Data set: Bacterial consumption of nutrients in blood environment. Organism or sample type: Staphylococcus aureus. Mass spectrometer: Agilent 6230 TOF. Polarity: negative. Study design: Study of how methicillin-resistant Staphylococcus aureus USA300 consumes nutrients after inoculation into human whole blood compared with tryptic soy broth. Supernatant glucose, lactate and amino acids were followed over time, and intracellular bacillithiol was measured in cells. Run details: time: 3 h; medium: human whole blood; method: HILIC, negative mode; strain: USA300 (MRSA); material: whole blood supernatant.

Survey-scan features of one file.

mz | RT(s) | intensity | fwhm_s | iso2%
266.934 | 440 | 6.1e3 | 13 | -
892.793 | 441 | 2.1e4 | 88 | -
926.787 | 441 | 9.7e3 | 43 | -
934.778 | 441 | 8.5e3 | 82 | -
722.827 | 441 | 7.9e3 | 33 | -
334.921 | 441 | 7.1e3 | 50 | -
402.908 | 442 | 7.2e3 | 126 | -
858.799 | 443 | 9.2e3 | 39 | -
470.896 | 443 | 7.2e3 | 115 | -
1138.738 | 443 | 6.2e3 | 85 | -
1021.636 | 446 | 8.8e3 | 11 | -
145.059 | 448 | 1.1e4 | 17 | -
181.976 | 448 | 1.0e4 | 26 | -
213.047 | 450 | 1.4e4 | 16 | -
349.021 | 450 | 6.9e3 | 19 | -
620.960 | 450 | 6.2e3 | 4 | -
281.035 | 451 | 8.9e3 | 18 | -
704.924 | 451 | 7.3e3 | 14 | -
772.909 | 451 | 7.0e3 | 8 | -
636.938 | 451 | 6.6e3 | 16 | -
500.968 | 451 | 6.3e3 | 13 | -
680.840 | 454 | 9.5e3 | 94 | -
1112.730 | 454 | 9.0e3 | 89 | -
1146.713 | 454 | 7.2e3 | 87 | -
1035.756 | 454 | 6.5e3 | 7 | -
638.845 | 455 | 7.9e3 | 22 | -
1060.730 | 456 | 7.2e3 | 29 | -
1078.731 | 460 | 7.2e3 | 43 | -
1120.714 | 461 | 8.1e3 | 95 | -
621.850 | 461 | 7.9e3 | 109 | -
1002.764 | 461 | 7.7e3 | 97 | -
968.763 | 463 | 8.0e3 | 81 | -
334.922 | 463 | 6.2e3 | 9 | -
756.818 | 464 | 3.8e4 | 99 | -
1196.692 | 464 | 8.0e3 | 65 | -
926.759 | 464 | 7.7e3 | 79 | -
816.809 | 464 | 7.4e3 | 27 | -
994.758 | 464 | 7.2e3 | 17 | -
90.124 | 464 | 6.2e3 | 9 | -
976.756 | 465 | 1.4e4 | 92 | -
1044.743 | 465 | 1.1e4 | 84 | -
900.777 | 465 | 7.6e3 | 72 | -
1180.722 | 466 | 8.2e3 | 80 | -
841.786 | 466 | 6.9e3 | 95 | -
764.801 | 467 | 8.6e3 | 75 | -
706.833 | 468 | 8.9e3 | 27 | -
689.835 | 468 | 8.9e3 | 77 | -
757.823 | 468 | 8.2e3 | 84 | -
1086.727 | 469 | 6.3e3 | 92 | -
730.816 | 470 | 1.3e4 | 108 | -
790.807 | 470 | 9.7e3 | 64 | -
908.768 | 471 | 1.7e4 | 93 | -
798.803 | 471 | 1.1e4 | 99 | -
1021.632 | 473 | 9.2e3 | 7 | -
220.932 | 473 | 8.1e3 | 46 | -
136.986 | 474 | 8.7e3 | 56 | -
690.833 | 474 | 8.6e3 | 80 | -
866.791 | 476 | 1.0e4 | 99 | -
1038.000 | 479 | 8.6e3 | 95 | -
622.845 | 479 | 8.6e3 | 86 | -
706.823 | 479 | 7.5e3 | 12 | -
858.772 | 481 | 9.5e3 | 81 | -
832.789 | 481 | 8.9e3 | 79 | -
882.764 | 481 | 8.5e3 | 75 | -
1010.742 | 481 | 7.1e3 | 74 | -
1035.725 | 482 | 6.6e3 | 5 | -
198.945 | 483 | 7.2e3 | 66 | -
469.902 | 483 | 6.7e3 | 80 | -
840.781 | 484 | 2.3e4 | 104 | -
1162.687 | 484 | 6.3e3 | 81 | -
842.788 | 487 | 7.9e3 | 80 | -
111.856 | 487 | 7.9e3 | 8 | -
1128.706 | 487 | 7.8e3 | 84 | -
554.857 | 488 | 8.7e3 | 98 | -
984.733 | 488 | 6.9e3 | 66 | -
178.842 | 488 | 6.1e3 | 37 | -
722.815 | 490 | 1.0e4 | 61 | -
1060.716 | 490 | 9.3e3 | 63 | -
814.777 | 491 | 1.0e4 | 81 | -
334.923 | 491 | 7.3e3 | 60 | -
992.730 | 492 | 1.1e4 | 82 | -
1022.719 | 493 | 8.1e3 | 15 | -
848.759 | 493 | 6.9e3 | 68 | -
950.751 | 494 | 7.5e3 | 59 | -
1018.736 | 494 | 6.8e3 | 58 | -
772.793 | 495 | 3.0e4 | 95 | -
182.984 | 495 | 7.7e3 | 17 | -
90.130 | 495 | 6.7e3 | 13 | -
1052.725 | 495 | 6.6e3 | 58 | -
553.864 | 495 | 6.3e3 | 100 | -
958.722 | 495 | 6.2e3 | 52 | -
916.746 | 496 | 6.9e3 | 70 | -
1076.693 | 497 | 8.3e3 | 67 | -
111.863 | 497 | 7.6e3 | 6 | -
780.770 | 497 | 6.9e3 | 59 | -
662.829 | 498 | 1.1e4 | 113 | -
637.824 | 498 | 6.9e3 | 84 | -
790.787 | 499 | 9.0e3 | 16 | -
738.794 | 499 | 8.4e3 | 51 | -
924.742 | 500 | 1.4e4 | 85 | -
773.798 | 500 | 8.3e3 | 89 | -
1026.710 | 500 | 6.6e3 | 71 | -
1119.706 | 501 | 7.2e3 | 59 | -
747.489 | 501 | 6.7e3 | 147 | -
774.800 | 502 | 9.1e3 | 80 | -
486.869 | 502 | 7.7e3 | 105 | -
266.932 | 502 | 7.0e3 | 73 | -
705.810 | 503 | 8.4e3 | 78 | -
706.809 | 504 | 9.9e3 | 55 | -
746.790 | 505 | 1.1e4 | 84 | -
678.803 | 505 | 1.0e4 | 83 | -
594.843 | 505 | 7.7e3 | 124 | -
1144.677 | 505 | 6.8e3 | 40 | -
322.892 | 505 | 6.7e3 | 51 | -
636.818 | 506 | 3.1e4 | 87 | -
704.805 | 506 | 3.0e4 | 90 | -
458.868 | 506 | 6.3e3 | 95 | -
1008.705 | 507 | 9.1e3 | 67 | -
806.777 | 507 | 8.3e3 | 47 | -
856.755 | 508 | 1.9e4 | 86 | -
942.743 | 508 | 7.1e3 | 67 | -
696.811 | 509 | 7.7e3 | 72 | -
638.820 | 510 | 9.1e3 | 44 | -
830.752 | 511 | 8.2e3 | 65 | -
898.739 | 511 | 7.3e3 | 71 | -
1021.628 | 512 | 9.4e3 | 6 | -
238.930 | 513 | 6.5e3 | 90 | -
198.944 | 514 | 8.5e3 | 25 | -
242.076 | 515 | 7.4e3 | 12 | -
174.085 | 517 | 8.5e3 | 11 | -
136.986 | 518 | 1.1e4 | 31 | -
542.829 | 518 | 6.7e3 | 60 | -
237.086 | 519 | 1.3e4 | 47 | -
220.938 | 519 | 8.7e3 | 8 | -
215.022 | 519 | 6.9e3 | 14 | -
1021.613 | 520 | 1.0e4 | 9 | -
790.771 | 520 | 8.2e3 | 32 | -
623.446 | 520 | 6.3e3 | 139 | -
164.038 | 521 | 7.0e3 | 15 | -
177.063 | 521 | 6.4e3 | 5 | -
266.934 | 523 | 8.9e3 | 98 | -
254.905 | 523 | 6.1e3 | 31 | -
220.933 | 524 | 9.0e3 | 18 | -
145.972 | 524 | 7.9e3 | 15 | -
198.011 | 524 | 6.2e3 | 30 | -
643.414 | 525 | 8.5e3 | 289 | -
1017.660 | 526 | 2.5e4 | 18 | 24
182.986 | 526 | 1.0e4 | 82 | -
362.940 | 526 | 6.4e3 | 172 | -
982.702 | 526 | 6.2e3 | 38 | -
197.959 | 527 | 1.3e4 | 18 | -
111.853 | 527 | 8.2e3 | 7 | -
1037.990 | 527 | 7.0e3 | 6 | -
296.880 | 527 | 6.3e3 | 8 | -
416.881 | 528 | 3.8e4 | 108 | -
720.779 | 528 | 2.5e4 | 59 | -
939.636 | 528 | 2.0e4 | 54 | -
418.881 | 528 | 8.2e3 | 87 | -
610.817 | 528 | 8.2e3 | 80 | -
626.791 | 528 | 7.2e3 | 54 | -
1092.669 | 528 | 6.5e3 | 57 | 72
788.767 | 529 | 2.3e4 | 67 | -
941.662 | 529 | 9.0e3 | 21 | -
846.727 | 529 | 6.8e3 | 41 | -
212.959 | 530 | 1.1e4 | 10 | -
170.944 | 530 | 8.1e3 | 75 | -
474.842 | 530 | 7.0e3 | 57 | -
254.907 | 530 | 6.8e3 | 12 | -
754.760 | 530 | 6.4e3 | 25 | -
568.830 | 531 | 2.9e4 | 74 | -
872.729 | 531 | 1.5e4 | 49 | -
762.765 | 531 | 8.7e3 | 60 | -
90.128 | 531 | 8.7e3 | 5 | -
265.939 | 531 | 6.6e3 | 30 | -
712.780 | 531 | 6.5e3 | 47 | -
805.746 | 531 | 6.4e3 | 39 | -
670.789 | 531 | 6.2e3 | 15 | -
570.831 | 532 | 8.9e3 | 69 | -
874.754 | 532 | 8.0e3 | 89 | -
694.777 | 532 | 7.7e3 | 63 | -
940.682 | 533 | 1.4e4 | 19 | -
1021.614 | 533 | 1.1e4 | 4 | -
956.689 | 533 | 1.0e4 | 35 | 58
806.748 | 533 | 8.5e3 | 41 | -
558.805 | 533 | 6.9e3 | 52 | -
722.785 | 534 | 1.0e4 | 37 | -
654.801 | 534 | 9.3e3 | 60 | -
111.857 | 534 | 8.7e3 | 9 | -
500.843 | 535 | 3.0e4 | 139 | 31
652.792 | 535 | 2.7e4 | 54 | -
1040.644 | 535 | 8.1e3 | 17 | -
181.977 | 535 | 7.8e3 | 9 | -
794.719 | 535 | 7.4e3 | 23 | -
796.732 | 535 | 6.3e3 | 17 | -
804.740 | 536 | 1.9e4 | 50 | -
1024.682 | 536 | 9.2e3 | 52 | -
778.740 | 536 | 7.5e3 | 52 | 68
584.804 | 538 | 2.8e4 | 92 | 38
888.698 | 538 | 1.5e4 | 62 | 60
972.660 | 538 | 1.2e4 | 57 | 68
350.894 | 538 | 8.8e3 | 144 | -
145.968 | 538 | 7.5e3 | 9 | -
1124.607 | 538 | 6.4e3 | 8 | -
736.752 | 539 | 2.3e4 | 77 | 48
1022.602 | 540 | 9.6e3 | 19 | -
770.714 | 540 | 7.4e3 | 7 | -
1037.984 | 541 | 8.8e3 | 15 | -
1058.621 | 541 | 6.9e3 | 65 | -
878.676 | 541 | 6.3e3 | 83 | -
820.714 | 542 | 1.9e4 | 67 | -
518.817 | 542 | 1.2e4 | 68 | -
906.674 | 542 | 9.2e3 | 62 | -
1056.621 | 542 | 8.5e3 | 54 | -
669.770 | 542 | 7.3e3 | 67 | -
1074.599 | 542 | 6.7e3 | 42 | -
702.733 | 543 | 7.8e3 | 8 | -
1023.631 | 543 | 6.2e3 | 14 | -
211.081 | 544 | 6.8e3 | 69 | -
920.651 | 545 | 1.5e4 | 48 | -
990.638 | 545 | 7.5e3 | 56 | -
1140.580 | 545 | 7.1e3 | 52 | -
962.636 | 545 | 6.3e3 | 43 | -
752.727 | 546 | 2.5e4 | 53 | -
904.674 | 546 | 1.6e4 | 52 | -
670.766 | 546 | 1.2e4 | 62 | -
822.714 | 546 | 1.1e4 | 64 | -
1023.611 | 546 | 6.3e3 | 13 | -
838.690 | 547 | 1.2e4 | 51 | -
868.643 | 547 | 7.4e3 | 42 | -
1072.599 | 547 | 7.4e3 | 48 | -
685.746 | 547 | 6.1e3 | 56 | -
600.778 | 548 | 3.1e4 | 51 | -
668.766 | 548 | 2.7e4 | 62 | -
852.663 | 548 | 1.5e4 | 40 | -
1006.616 | 548 | 8.5e3 | 50 | -
828.673 | 548 | 8.1e3 | 58 | -
894.650 | 548 | 6.8e3 | 43 | -
770.704 | 549 | 1.2e4 | 41 | -
1022.586 | 549 | 1.2e4 | 9 | -
826.665 | 550 | 7.6e3 | 37 | -
1020.594 | 550 | 6.4e3 | 38 | -
532.791 | 552 | 2.5e4 | 45 | -
616.752 | 552 | 1.9e4 | 41 | -
618.754 | 552 | 1.1e4 | 47 | -
940.642 | 553 | 1.1e4 | 36 | 50
754.727 | 554 | 1.3e4 | 50 | -
922.653 | 554 | 9.5e3 | 49 | 46
120.927 | 554 | 7.5e3 | 132 | -
828.682 | 554 | 6.7e3 | 21 | -
296.881 | 555 | 3.5e4 | 48 | -
380.842 | 555 | 2.2e4 | 43 | -
836.688 | 555 | 2.0e4 | 48 | -
464.804 | 555 | 1.5e4 | 43 | -
700.714 | 555 | 1.5e4 | 42 | -
602.778 | 555 | 1.3e4 | 55 | -
686.741 | 555 | 1.3e4 | 49 | -
450.829 | 555 | 1.1e4 | 47 | -
936.626 | 555 | 1.1e4 | 39 | -
548.766 | 555 | 1.1e4 | 35 | -
1004.612 | 555 | 1.0e4 | 43 | -
298.880 | 555 | 9.4e3 | 40 | -
870.655 | 555 | 7.5e3 | 32 | -
282.906 | 556 | 1.1e4 | 74 | -
702.722 | 556 | 9.5e3 | 41 | -
1088.576 | 556 | 6.9e3 | 38 | -
768.701 | 557 | 2.0e4 | 44 | -
854.668 | 557 | 1.1e4 | 42 | -
382.842 | 557 | 9.1e3 | 44 | -
786.690 | 557 | 7.9e3 | 47 | -
853.667 | 557 | 6.6e3 | 21 | -
684.740 | 558 | 2.4e4 | 49 | -
534.791 | 558 | 1.2e4 | 47 | -
253.093 | 558 | 9.5e3 | 27 | -
938.630 | 558 | 7.7e3 | 39 | -
234.098 | 558 | 7.5e3 | 10 | -
952.613 | 558 | 6.4e3 | 16 | -
466.803 | 558 | 6.2e3 | 42 | -
1021.617 | 559 | 1.0e4 | 7 | -
760.692 | 559 | 6.6e3 | 34 | -
784.678 | 561 | 1.2e4 | 42 | -
837.692 | 561 | 6.7e3 | 50 | -
130.957 | 562 | 3.0e4 | 74 | -
198.945 | 562 | 1.3e4 | 105 | -
448.830 | 563 | 3.3e4 | 50 | -
1022.587 | 563 | 1.1e4 | 13 | -
988.636 | 563 | 1.0e4 | 50 | -
434.855 | 563 | 1.0e4 | 87 | -
90.124 | 563 | 9.3e3 | 27 | -
197.954 | 563 | 8.0e3 | 25 | -
366.868 | 564 | 1.2e4 | 60 | -
145.959 | 564 | 8.8e3 | 8 | -
304.000 | 564 | 7.3e3 | 79 | -
86.989 | 564 | 7.0e3 | 17 | -
676.726 | 564 | 6.1e3 | 48 | -
432.856 | 565 | 3.6e4 | 88 | -
516.817 | 565 | 3.1e4 | 66 | -
302.003 | 565 | 1.4e4 | 72 | -
214.919 | 565 | 1.2e4 | 52 | -
331.002 | 565 | 1.0e4 | 43 | -
136.990 | 565 | 7.8e3 | 18 | -
758.680 | 565 | 7.6e3 | 40 | -
332.995 | 566 | 9.9e3 | 39 | -
438.803 | 566 | 7.4e3 | 62 | -
213.933 | 566 | 7.0e3 | 37 | -
590.751 | 566 | 6.7e3 | 54 | -
742.703 | 568 | 8.5e3 | 63 | -
1022.606 | 571 | 9.6e3 | 16 | -
744.711 | 571 | 6.8e3 | 65 | -
810.691 | 572 | 8.0e3 | 76 | -
354.840 | 572 | 6.6e3 | 38 | -
182.988 | 573 | 8.4e3 | 27 | -
933.598 | 573 | 6.4e3 | 24 | -
269.089 | 574 | 9.2e3 | 23 | -
1038.012 | 574 | 7.9e3 | 21 | -
674.715 | 574 | 7.2e3 | 44 | -
506.790 | 575 | 8.1e3 | 77 | -
910.632 | 575 | 6.1e3 | 41 | -
1021.596 | 577 | 1.2e4 | 7 | -
812.696 | 577 | 6.9e3 | 95 | -
118.930 | 578 | 1.7e4 | 147 | -
220.937 | 578 | 1.1e4 | 19 | -
145.962 | 578 | 9.5e3 | 14 | -
354.841 | 579 | 7.3e3 | 27 | -
658.740 | 581 | 8.5e3 | 74 | -
223.074 | 582 | 9.2e3 | 8 | -
726.726 | 582 | 8.6e3 | 82 | -
211.082 | 582 | 8.5e3 | 55 | -
332.989 | 582 | 7.9e3 | 10 | -
660.746 | 583 | 6.2e3 | 41 | -
213.936 | 584 | 1.0e4 | 18 | -
296.975 | 584 | 6.2e3 | 12 | -
266.935 | 585 | 1.0e4 | 15 | -
265.093 | 586 | 1.2e4 | 10 | -
704.793 | 586 | 6.2e3 | 16 | -
186.971 | 587 | 7.8e3 | 8 | -
260.997 | 588 | 7.1e3 | 17 | -
344.962 | 588 | 6.2e3 | 15 | -
239.017 | 589 | 1.8e4 | 12 | -
270.879 | 589 | 8.5e3 | 115 | -
806.740 | 589 | 7.3e3 | 59 | -
1022.613 | 590 | 8.8e3 | 6 | -
796.713 | 590 | 6.4e3 | 65 | -
266.934 | 592 | 1.2e4 | 17 | -
1037.996 | 593 | 9.7e3 | 35 | -
1021.603 | 594 | 1.1e4 | 9 | -
574.778 | 595 | 8.4e3 | 118 | -
186.973 | 596 | 1.1e4 | 11 | -
269.092 | 596 | 8.8e3 | 23 | -
872.725 | 596 | 7.5e3 | 117 | -
728.731 | 596 | 7.0e3 | 99 | -
862.702 | 597 | 6.4e3 | 85 | -
207.084 | 599 | 7.2e3 | 11 | -
701.484 | 601 | 1.3e4 | 318 | -
340.232 | 601 | 9.1e3 | 109 | -
250.130 | 601 | 8.4e3 | 28 | -
940.678 | 601 | 6.5e3 | 32 | -
214.006 | 601 | 6.3e3 | 25 | -
403.263 | 602 | 2.6e4 | 145 | -
461.334 | 602 | 1.6e4 | 101 | -
220.940 | 602 | 1.6e4 | 32 | -
262.089 | 602 | 1.5e4 | 44 | -
198.010 | 602 | 1.2e4 | 27 | -
642.766 | 602 | 9.2e3 | 127 | -
256.129 | 602 | 8.5e3 | 9 | -
422.830 | 602 | 7.7e3 | 123 | -
226.055 | 602 | 7.6e3 | 14 | -
196.027 | 602 | 6.1e3 | 16 | -
772.778 | 602 | 6.1e3 | 23 | -
581.525 | 603 | 1.1e4 | 149 | -
710.753 | 603 | 9.2e3 | 100 | -
262.909 | 603 | 8.6e3 | 29 | -
722.778 | 603 | 7.2e3 | 41 | -
515.388 | 603 | 7.0e3 | 138 | -
217.936 | 604 | 6.9e3 | 140 | -
788.765 | 605 | 1.0e4 | 114 | -
250.124 | 605 | 8.7e3 | 4 | -
251.097 | 606 | 8.5e3 | 17 | -
644.769 | 606 | 6.7e3 | 95 | -
794.712 | 608 | 7.6e3 | 76 | -
180.839 | 608 | 6.7e3 | 33 | -
112.040 | 609 | 2.9e4 | 92 | -
298.151 | 609 | 1.9e4 | 58 | -
90.131 | 609 | 1.2e4 | 10 | -
194.098 | 609 | 1.0e4 | 23 | -
404.266 | 609 | 9.6e3 | 115 | -
196.024 | 609 | 7.1e3 | 17 | -
418.882 | 609 | 6.8e3 | 129 | -
339.227 | 610 | 2.6e4 | 132 | -
366.138 | 610 | 1.8e4 | 42 | -
186.917 | 610 | 1.2e4 | 122 | -
558.804 | 610 | 1.0e4 | 85 | -
790.764 | 610 | 6.4e3 | 49 | -
138.018 | 611 | 1.8e4 | 211 | -
220.946 | 611 | 1.3e4 | 9 | -
223.051 | 611 | 1.2e4 | 8 | -
250.115 | 611 | 1.0e4 | 6 | -
177.062 | 611 | 8.3e3 | 11 | -
326.186 | 611 | 7.6e3 | 44 | -
159.062 | 611 | 7.0e3 | 103 | -
362.941 | 611 | 6.2e3 | 41 | -
